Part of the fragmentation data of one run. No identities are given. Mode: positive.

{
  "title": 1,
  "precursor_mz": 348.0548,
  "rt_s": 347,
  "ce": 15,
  "mzs": [129.8762, 131.0832, 136.0570, 145.9305, 150.9764, 167.0835, 187.8639, 189.8605, 198.9184, 203.8580, 204.8219, 204.8303, 222.8301, 250.1363, 251.8225, 265.8401, 320.2938, 325.1100],
  "intensities": [109, 212, 1000, 115, 223, 292, 223, 132, 126, 172, 149, 126, 115, 349, 315, 120, 109, 223]
}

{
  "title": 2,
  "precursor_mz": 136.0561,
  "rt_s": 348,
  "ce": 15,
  "mzs": [96.9550],
  "intensities": [1000]
}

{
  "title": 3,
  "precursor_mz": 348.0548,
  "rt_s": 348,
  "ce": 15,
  "mzs": [88.0314, 97.0247, 110.1154, 120.9461, 136.0574, 150.9048, 214.8210, 266.8145, 266.8240],
  "intensities": [396, 302, 773, 302, 1000, 340, 283, 366, 455]
}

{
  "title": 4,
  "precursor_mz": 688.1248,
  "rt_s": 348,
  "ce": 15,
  "mzs": [70.0104, 97.0238, 113.0538, 132.0441, 136.0559, 137.0610, 142.0787, 240.7991, 243.1058, 261.1162, 262.1193, 263.1100, 348.0555, 349.0615, 470.4083, 572.0090, 662.3683, 688.1236],
  "intensities": [32, 42, 46, 33, 165, 56, 57, 45, 67, 1000, 124, 94, 191, 87, 55, 34, 39, 59]
}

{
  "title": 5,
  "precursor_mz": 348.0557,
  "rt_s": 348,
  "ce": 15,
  "mzs": [91.0493, 130.9749, 136.0536, 136.0599, 156.8823, 157.8882, 204.8252, 204.8315, 220.8752, 232.0786, 233.0371, 240.0128, 263.8306, 275.3380, 288.8419, 293.2750, 311.3188, 316.1617],
  "intensities": [238, 171, 1000, 629, 658, 158, 164, 262, 158, 250, 177, 177, 195, 164, 250, 250, 250, 347]
}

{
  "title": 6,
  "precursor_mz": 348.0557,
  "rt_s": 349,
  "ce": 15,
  "mzs": [97.9267, 118.9153, 119.0286, 136.0553, 137.0611, 156.8846, 200.8296, 222.8349, 224.8279, 234.9785, 266.8245, 309.7852],
  "intensities": [52, 48, 65, 1000, 76, 65, 103, 55, 100, 155, 69, 69]
}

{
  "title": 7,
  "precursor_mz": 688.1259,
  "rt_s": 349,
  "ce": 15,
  "mzs": [99.0516, 132.0417, 136.0562, 142.0829, 159.0524, 224.8967, 237.7402, 243.1007, 243.1064, 261.1149, 262.1198, 263.1085, 348.0560, 387.1480, 576.8730, 601.4736, 688.1349],
  "intensities": [38, 30, 176, 57, 35, 57, 83, 37, 63, 1000, 94, 45, 200, 47, 35, 30, 99]
}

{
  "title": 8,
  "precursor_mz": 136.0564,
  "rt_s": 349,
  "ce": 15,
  "mzs": [56.9904, 136.0587],
  "intensities": [1000, 934]
}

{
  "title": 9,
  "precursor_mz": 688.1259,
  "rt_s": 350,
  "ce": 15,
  "mzs": [130.0804, 132.0425, 136.0517, 136.0570, 137.0528, 184.0895, 218.1773, 226.7516, 243.1034, 261.1157, 262.1191, 290.2660, 341.0710, 348.0540, 428.0171, 611.0092, 643.4518],
  "intensities": [42, 95, 48, 184, 38, 89, 33, 32, 38, 1000, 231, 39, 36, 130, 32, 32, 40]
}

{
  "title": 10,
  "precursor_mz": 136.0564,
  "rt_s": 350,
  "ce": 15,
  "mzs": [55.9328, 87.5119, 98.9564],
  "intensities": [704, 963, 1000]
}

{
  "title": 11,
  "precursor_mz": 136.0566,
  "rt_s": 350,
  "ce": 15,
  "mzs": [98.9554, 98.9590, 103.4128, 105.2723],
  "intensities": [545, 151, 242, 1000]
}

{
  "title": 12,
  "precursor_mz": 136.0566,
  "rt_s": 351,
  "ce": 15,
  "mzs": [96.9585],
  "intensities": [1000]
}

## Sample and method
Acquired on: Waters SYNAPT G2-S
